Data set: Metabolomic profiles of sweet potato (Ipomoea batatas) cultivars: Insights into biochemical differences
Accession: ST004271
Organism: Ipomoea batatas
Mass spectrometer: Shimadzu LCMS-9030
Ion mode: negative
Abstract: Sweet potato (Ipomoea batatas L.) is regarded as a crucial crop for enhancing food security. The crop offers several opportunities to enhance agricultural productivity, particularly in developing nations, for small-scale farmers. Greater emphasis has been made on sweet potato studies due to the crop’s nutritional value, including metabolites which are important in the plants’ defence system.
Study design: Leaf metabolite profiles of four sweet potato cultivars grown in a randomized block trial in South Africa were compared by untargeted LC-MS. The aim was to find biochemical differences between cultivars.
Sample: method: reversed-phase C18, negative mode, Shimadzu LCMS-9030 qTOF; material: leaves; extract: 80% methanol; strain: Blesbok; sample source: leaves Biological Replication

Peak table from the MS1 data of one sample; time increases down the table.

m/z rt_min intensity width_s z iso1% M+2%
219.8453 0.49 1.2e3 1 - - -
160.8419 0.49 1.3e3 1 - - -
162.8388 0.49 1.3e3 1 - - -
226.9661 0.50 1.3e3 1 - - -
340.9466 0.50 1.6e3 1 - - -
275.9063 0.50 1.2e3 1 - - -
322.9418 0.50 2.0e3 1 - - -
380.9263 0.50 1.7e3 2 - - -
454.9279 0.50 1.2e3 1 - - -
389.8872 0.50 1.2e3 1 - - -
495.9103 0.50 1.1e3 1 - - -
382.9254 0.50 1.1e3 1 - - -
304.9104 0.50 1.0e3 1 - - -
390.8903 0.50 9.8e2 1 - - -
494.9084 0.51 2.1e3 2 - - -
376.9111 0.51 2.0e3 2 1 39 78
418.8898 0.51 1.5e3 2 - - -
263.9313 0.51 1.4e3 2 - - -
496.9073 0.51 1.4e3 1 - - -
458.8713 0.51 1.1e3 2 - - -
288.9367 0.51 9.8e2 2 - - -
505.9012 0.51 9.4e2 1 - - -
264.9279 0.51 2.5e3 2 - - -
289.9478 0.51 9.5e2 1 - - -
402.9165 0.51 1.6e3 3 1 42 42
462.8965 0.51 1.2e3 1 - - -
658.8826 0.51 9.1e2 1 - - -
789.8696 0.52 1.6e3 1 1 59 -
655.8854 0.52 1.2e3 2 - - -
744.8741 0.52 9.8e2 1 - - -
588.9047 0.52 3.8e3 2 1 47 34
586.9056 0.52 3.3e3 2 - - -
513.9067 0.52 3.3e3 2 - - -
587.9072 0.52 2.8e3 2 - - -
543.9011 0.52 2.8e3 2 - - -
558.9099 0.52 2.2e3 1 - - -
627.8886 0.52 2.1e3 1 - - -
759.8766 0.52 1.9e3 2 2 47 -
761.8753 0.52 1.6e3 2 1 55 -
559.9119 0.52 1.6e3 1 - - -
702.8853 0.52 1.5e3 2 - - -
902.8498 0.52 1.5e3 1 - - -
846.8574 0.52 1.5e3 1 1 64 47
672.8901 0.52 1.4e3 1 - - -
729.8817 0.52 1.2e3 1 - - -
742.8707 0.52 1.0e3 1 - - -
874.3552 0.52 9.7e2 1 - - -
560.9087 0.52 2.1e3 2 1 54 32
874.8548 0.52 1.9e3 1 1 77 -
760.8748 0.52 1.9e3 2 2 46 -
758.8746 0.52 1.9e3 1 - - -
730.8791 0.52 1.7e3 1 2 46 -
788.8710 0.52 1.7e3 1 - - -
903.8529 0.52 1.7e3 1 1 75 57
544.8998 0.52 1.7e3 2 - - -
644.8951 0.52 1.6e3 1 - - -
645.8964 0.52 1.6e3 1 - - -
656.8821 0.52 1.6e3 2 1 61 -
731.8806 0.52 1.6e3 2 - - -
930.8437 0.52 1.5e3 1 1 73 70
674.8894 0.52 1.5e3 1 - - -
654.8842 0.52 1.4e3 2 - - -
646.8964 0.52 1.3e3 2 1 56 -
703.8854 0.52 1.3e3 1 1 67 -
701.8877 0.52 1.3e3 2 - - -
845.8602 0.52 1.3e3 1 - - -
872.8561 0.52 1.3e3 1 - - -
961.8406 0.52 9.6e2 1 - - -
700.8862 0.52 9.3e2 1 - - -
541.9027 0.53 3.7e3 2 - - -
626.8860 0.53 2.3e3 2 - - -
628.8860 0.53 2.2e3 2 1 65 59
673.8892 0.53 1.8e3 1 - - -
816.8659 0.53 1.6e3 1 2 50 -
732.8772 0.53 1.6e3 2 - - -
987.8364 0.53 1.5e3 1 1 84 77
616.9002 0.53 1.3e3 2 1 59 -
787.8696 0.53 1.3e3 2 - - -
614.8999 0.53 1.2e3 1 - - -
900.8456 0.53 1.3e3 1 - - -
672.8654 0.54 2.1e3 1 1 62 -
644.8720 0.54 2.0e3 1 - - -
643.8703 0.54 1.3e3 1 - - -
757.8488 0.54 1.2e3 1 - - -
510.8803 0.54 2.7e3 1 1 51 -
670.8629 0.54 2.7e3 1 - - -
560.8864 0.54 1.6e3 1 - - -
200.9740 0.54 1.1e3 2 - - -
364.9013 0.54 1.0e3 1 - - -
276.9558 0.54 3.2e3 3 - - -
396.9004 0.54 2.5e3 2 - - -
668.8421 0.54 1.6e3 1 1 51 -
398.8982 0.54 1.5e3 1 - - -
397.9017 0.54 1.4e3 1 - - -
471.9023 0.54 1.2e3 1 - - -
274.0638 0.54 9.7e2 2 - - -
392.8969 0.54 9.6e2 1 - - -
470.9010 0.55 2.4e3 2 - - -
278.9163 0.55 1.8e3 1 - - -
641.8452 0.55 1.8e3 1 - - -
526.8676 0.55 1.8e3 1 - - -
476.8580 0.55 1.7e3 1 - - -
527.8684 0.55 1.4e3 1 - - -
280.9125 0.55 1.1e3 1 - - -
640.8277 0.55 3.2e3 1 - - -
638.8241 0.55 2.3e3 1 1 48 -
560.8200 0.55 1.6e3 1 - - -
362.8786 0.55 1.5e3 1 - - -
478.8584 0.55 1.3e3 1 - - -
558.8615 0.55 1.2e3 1 - - -
646.7818 0.55 1.1e3 1 - - -
562.8197 0.55 1.1e3 1 - - -
357.9222 0.55 1.1e3 1 - - -
544.8361 0.55 9.8e2 1 - - -
279.9170 0.55 9.8e2 1 - - -
289.9492 0.55 3.8e3 1 1 33 44
356.9200 0.55 2.5e3 2 - - -
446.8403 0.55 1.7e3 2 1 33 -
722.7848 0.55 1.6e3 1 - - -
644.7819 0.55 1.4e3 1 - - -
130.9833 0.55 1.4e3 3 - - -
444.8804 0.55 1.3e3 1 - - -
248.8977 0.55 1.2e3 2 - - -
234.9351 0.55 1.0e3 1 - - -
164.9353 0.55 9.3e2 3 - - -
524.8437 0.56 3.0e3 1 1 48 -
608.8041 0.56 2.1e3 1 1 41 68
382.1361 0.56 1.9e3 2 - - -
430.8538 0.56 1.5e3 1 - - -
694.7674 0.56 1.0e3 1 - - -
692.7665 0.56 9.5e2 1 - - -
328.8999 0.56 1.4e3 1 - - -
432.8522 0.56 1.3e3 1 - - -
416.8221 0.56 1.0e3 1 - - -
530.8023 0.56 9.6e2 1 - - -
175.9684 0.56 1.6e3 2 - - -
343.8914 0.56 1.4e3 2 - - -
232.9113 0.56 1.3e3 1 - - -
316.8724 0.56 1.3e3 1 - - -
332.8597 0.56 1.1e3 2 - - -
401.0154 0.56 1.0e3 2 - - -
148.9496 0.56 9.5e2 2 - - -
318.8697 0.56 9.3e2 1 - - -
128.9591 0.57 2.4e3 2 - - -
427.8539 0.57 2.3e3 2 - - -
400.8342 0.57 1.6e3 2 - - -
296.8825 0.57 1.2e3 1 - - -
336.9588 0.57 1.0e3 2 - - -
429.8514 0.57 9.3e2 1 - - -
415.1459 0.57 3.2e3 3 1 24 -
259.9304 0.57 1.6e3 1 - - -
545.1137 0.57 1.5e3 2 - - -
417.8240 0.57 9.7e2 2 - - -
145.9492 0.57 1.9e3 2 - - -
299.0986 0.59 3.1e3 4 1 19 -
555.0372 0.59 1.1e3 2 - - -
162.9396 0.59 3.1e3 3 - - -
461.0475 0.59 2.7e3 2 - - -
253.0928 0.59 2.0e3 5 - - -
275.0172 0.59 1.6e3 2 - - -
463.0450 0.59 1.3e3 3 - - -
285.9738 0.59 9.8e2 4 - - -
146.0455 0.59 2.0e3 5 - - -
446.1528 0.60 2.4e3 2 - - -
488.0669 0.60 1.8e3 2 - - -
276.0331 0.60 1.7e3 2 1 25 -
161.0451 0.60 3.7e3 6 - - -
447.1367 0.60 2.0e3 1 - - -
367.1060 0.60 2.0e3 1 - - -
316.0889 0.60 1.4e3 5 - - -
607.2102 0.60 2.9e3 3 1 21 -
217.0299 0.60 2.3e3 5 - - -
289.0694 0.60 1.6e3 4 - - -
488.1634 0.60 1.6e3 2 - - -
401.1313 0.60 1.3e3 2 - - -
491.1617 0.60 1.2e3 1 - - -
242.0517 0.61 3.4e3 6 - - -
165.0402 0.61 2.2e3 4 - - -
478.0383 0.61 1.6e3 4 - - -
149.0455 0.61 1.4e3 3 - - -
195.0507 0.61 1.6e3 4 - - -
507.1570 0.61 1.4e3 3 - - -
451.0186 0.61 9.8e2 7 - - -
363.0338 0.62 2.7e3 3 - - -
365.0808 0.62 1.6e3 5 - - -
267.0721 0.62 1.2e3 5 - - -
445.1203 0.62 1.0e3 4 - - -
475.1312 0.63 2.6e3 4 - - -
421.0399 0.63 2.0e3 3 - - -
254.0518 0.63 2.4e3 5 - - -
672.0450 0.63 1.2e3 6 - - -
304.9912 0.63 9.7e2 8 - - -
453.1046 0.63 2.6e3 6 - - -
239.0773 0.63 2.0e3 7 - - -
404.2170 0.64 1.6e3 2 - - -
233.9658 0.64 1.2e3 5 - - -
384.0862 0.64 1.1e3 5 - - -
379.1054 0.64 2.7e3 3 - - -
430.8789 0.64 1.6e3 6 - - -
191.3493 0.64 1.1e3 2 - - -
437.1119 0.64 1.0e3 3 - - -
533.1374 0.64 1.0e3 4 - - -
391.1059 0.64 3.5e3 3 1 20 -
329.9273 0.64 2.6e3 7 - - -
259.0227 0.64 1.2e3 7 - - -
191.1374 0.64 1.1e3 4 - - -
245.0427 0.64 1.1e3 10 - - -
390.1094 0.64 1.1e3 3 - - -
291.0494 0.64 9.1e2 6 - - -
435.1260 0.65 1.0e3 5 - - -
571.0928 0.65 2.1e3 15 - - -
321.0638 0.65 9.3e2 3 - - -
332.0673 0.65 1.2e3 4 - - -
226.9965 0.65 1.0e3 6 - - -
219.0144 0.66 1.6e3 9 - - -
254.0154 0.66 1.8e3 6 - - -
112.0115 0.67 2.0e3 9 - - -
400.9536 0.67 1.6e3 10 - - -
682.9452 0.67 1.2e3 6 - - -
452.9630 0.67 1.2e3 6 - - -
268.0312 0.67 9.4e2 6 - - -
496.9149 0.67 3.8e3 8 - - -
291.9714 0.67 2.0e3 8 - - -
275.0215 0.67 1.9e3 5 - - -
498.9149 0.67 1.3e3 9 - - -
110.9848 0.67 9.6e2 13 - - -
241.0119 0.67 9.3e2 7 - - -
726.8985 0.67 2.0e3 7 - - -
145.0139 0.67 1.5e3 9 - - -
415.0052 0.67 1.3e3 10 - - -
764.8560 0.68 1.1e3 7 - - -
356.9272 0.68 1.1e3 12 - - -
591.0466 0.68 1.0e3 9 - - -
862.8247 0.68 1.0e3 6 - - -
191.2224 0.68 9.8e2 6 - - -
707.0189 0.68 9.6e2 9 - - -
666.9601 0.68 9.6e2 9 - - -
559.9119 0.68 1.0e3 7 - - -
142.9981 0.68 9.1e2 8 - - -
421.1306 0.69 9.5e2 2 - - -
956.8823 0.69 1.1e3 7 - - -
596.8832 0.69 1.0e3 5 - - -
728.8974 0.70 1.1e3 8 - - -
191.2400 0.70 1.1e3 7 - - -
824.8697 0.70 1.6e3 7 - - -
786.9137 0.70 1.2e3 5 - - -
580.9013 0.70 9.6e2 1 - - -
460.9583 0.70 2.8e3 8 - - -
690.9418 0.70 1.6e3 6 - - -
673.9596 0.70 1.2e3 7 - - -
918.9264 0.71 2.0e3 5 - - -
644.9891 0.71 1.6e3 8 - - -
101.0239 0.71 9.4e2 10 - - -
275.9849 0.71 9.2e2 2 - - -
594.8844 0.72 2.3e3 7 - - -
674.9572 0.72 1.3e3 7 - - -
629.0049 0.72 1.2e3 9 - - -
191.3115 0.72 1.2e3 6 - - -
940.8978 0.72 1.1e3 6 - - -
130.9982 0.72 9.8e2 8 - - -
423.0036 0.72 3.8e3 7 - - -
672.9576 0.72 3.2e3 6 - - -
443.9754 0.72 1.6e3 9 - - -
364.9002 0.72 1.5e3 10 - - -
808.8855 0.72 1.3e3 6 - - -
920.9254 0.72 1.0e3 5 - - -
326.9437 0.72 2.8e3 9 - - -
710.9150 0.72 1.7e3 7 1 37 48
433.0030 0.73 2.4e3 9 - - -
684.9547 0.73 9.3e2 8 - - -
203.0195 0.73 3.5e3 14 - - -
635.0025 0.73 2.0e3 6 1 43 -
942.8981 0.73 9.3e2 2 - - -
391.0694 0.73 1.1e3 8 - - -
540.9450 0.74 2.5e3 7 1 31 34
134.0469 0.74 1.0e3 6 - - -
459.9623 0.74 2.2e3 8 - - -
502.9877 0.74 1.7e3 7 1 32 -
902.9416 0.74 1.3e3 5 1 42 -
597.0443 0.74 1.0e3 5 - - -
473.9146 0.74 2.2e3 8 - - -
480.9334 0.74 1.5e3 7 - - -
318.9710 0.74 1.4e3 13 - - -
444.9732 0.75 1.9e3 9 - - -
578.9022 0.75 1.6e3 8 - - -
435.9590 0.75 2.8e3 12 - - -
570.9277 0.75 9.2e2 6 - - -
129.0189 0.76 3.0e3 13 - - -
547.0385 0.76 1.8e3 11 1 28 -
191.1109 0.77 2.1e3 1 - - -
221.0300 0.78 1.1e3 6 - - -
205.0350 0.79 2.0e3 15 - - -
302.9852 0.79 1.1e3 6 - - -
347.0115 0.80 1.1e3 8 - - -
318.0582 0.80 1.0e3 9 - - -
117.0188 0.80 1.5e3 6 - - -
432.1080 0.80 1.3e3 11 1 38 -
513.1152 0.80 1.2e3 10 - - -
452.9719 0.80 1.0e3 4 - - -
505.1416 0.81 1.1e3 11 - - -
459.1357 0.81 1.7e3 6 - - -
147.0295 0.82 1.9e3 9 - - -
565.0486 0.82 1.8e3 16 - - -
484.0165 0.82 1.3e3 13 - - -
436.9641 0.83 1.0e3 4 - - -
347.0183 0.84 1.3e3 4 - - -
342.1125 0.84 1.3e3 15 - - -
289.9362 0.84 1.0e3 3 - - -
461.1517 0.85 3.6e3 16 - - -
333.9268 0.85 1.2e3 15 - - -
421.0400 0.85 1.2e3 7 - - -
369.0830 0.86 3.5e3 12 1 20 -
415.1463 0.86 9.9e2 15 - - -
371.8827 0.86 1.3e3 16 - - -
586.0478 0.86 1.0e3 10 - - -
388.1182 0.87 2.7e3 17 1 41 -
302.9926 0.88 1.2e3 7 - - -
471.0766 0.92 1.3e3 15 - - -
301.0933 0.92 1.0e3 7 - - -
355.1245 0.92 9.6e2 6 - - -
372.1025 0.95 2.2e3 9 - - -
309.1183 0.96 1.6e3 10 - - -
159.0295 0.97 2.2e3 8 - - -
501.1466 0.97 1.1e3 11 - - -
455.1009 0.98 1.1e3 6 - - -
137.0240 1.03 1.0e3 7 - - -
345.0831 1.04 1.7e3 11 - - -
311.0775 1.05 1.3e3 7 - - -
429.0888 1.06 2.3e3 13 - - -
411.0780 1.07 9.6e2 5 - - -
335.0544 1.07 1.2e3 7 - - -
164.0717 1.08 2.5e3 7 - - -
300.0209 1.09 2.1e3 13 - - -
282.0104 1.09 1.8e3 12 - - -
395.0291 1.10 1.6e3 11 - - -
309.1137 1.10 9.6e2 4 - - -
237.0436 1.13 1.0e3 7 - - -
315.0723 1.14 2.9e3 11 1 19 -
360.1019 1.15 1.3e3 2 - - -
463.1098 1.15 1.2e3 8 - - -
325.1143 1.15 1.4e3 11 - - -
273.0020 1.16 1.9e3 17 - - -
342.0911 1.21 1.0e3 10 - - -
417.1996 1.22 1.0e3 12 - - -
503.1414 1.24 3.0e3 11 1 30 -
299.0774 1.26 3.0e3 10 1 23 -
311.0774 1.26 1.1e3 8 - - -
420.1450 1.27 2.6e3 13 - - -
374.0733 1.27 1.4e3 7 - - -
431.1174 1.29 1.1e3 5 - - -
302.0596 1.30 9.8e2 10 - - -
353.1994 1.30 1.9e3 5 - - -
353.3042 1.31 1.3e3 3 - - -
353.5188 1.32 1.1e3 1 - - -
438.0649 1.32 1.1e3 10 - - -
353.6477 1.34 1.1e3 2 - - -
598.0268 1.34 9.6e2 6 - - -
353.5852 1.35 9.1e2 2 - - -
567.0974 1.35 1.1e3 16 - - -
465.0660 1.36 2.7e3 19 - - -
353.4384 1.36 9.7e2 2 - - -
353.2194 1.36 3.8e3 6 - - -
495.9952 1.37 2.6e3 19 1 42 -
353.4076 1.37 1.2e3 2 - - -
353.9521 1.37 1.0e3 1 - - -
218.1032 1.37 2.7e3 9 - - -
353.3880 1.39 1.1e3 4 - - -
367.0674 1.39 1.0e3 20 - - -
433.0995 1.39 2.1e3 14 - - -
353.2348 1.39 2.2e3 16 - - -
353.8027 1.40 1.1e3 2 - - -
353.7323 1.41 1.9e3 1 - - -
353.6775 1.41 1.3e3 3 - - -
353.6089 1.41 9.2e2 1 - - -
452.0610 1.43 1.7e3 16 1 33 -
707.3621 1.43 9.9e2 8 - - -
353.7870 1.44 1.1e3 8 - - -
203.0826 1.44 1.9e3 10 - - -
353.8280 1.44 9.8e2 11 - - -
760.0965 1.44 2.1e3 15 - - -
353.6553 1.45 1.7e3 2 - - -
329.0882 1.45 1.2e3 14 - - -
370.0862 1.45 9.6e2 19 - - -
473.0403 1.45 2.4e3 20 - - -
353.6081 1.45 9.6e2 2 - - -
354.4107 1.45 1.2e3 14 - - -
353.0070 1.46 9.2e2 2 - - -
353.6373 1.46 1.9e3 3 - - -
437.0414 1.46 1.7e3 20 - - -
354.4835 1.46 1.0e3 13 - - -
354.4578 1.46 1.1e3 14 - - -
353.9441 1.46 9.1e2 4 - - -
351.0726 1.47 1.6e3 18 - - -
545.1160 1.47 1.2e3 10 - - -
354.7198 1.47 9.3e2 14 - - -
658.1570 1.47 1.4e3 8 - - -
752.1509 1.47 9.2e2 14 - - -
353.7330 1.47 1.8e3 1 - - -
315.1089 1.47 1.2e3 9 - - -
353.4156 1.47 1.1e3 8 - - -
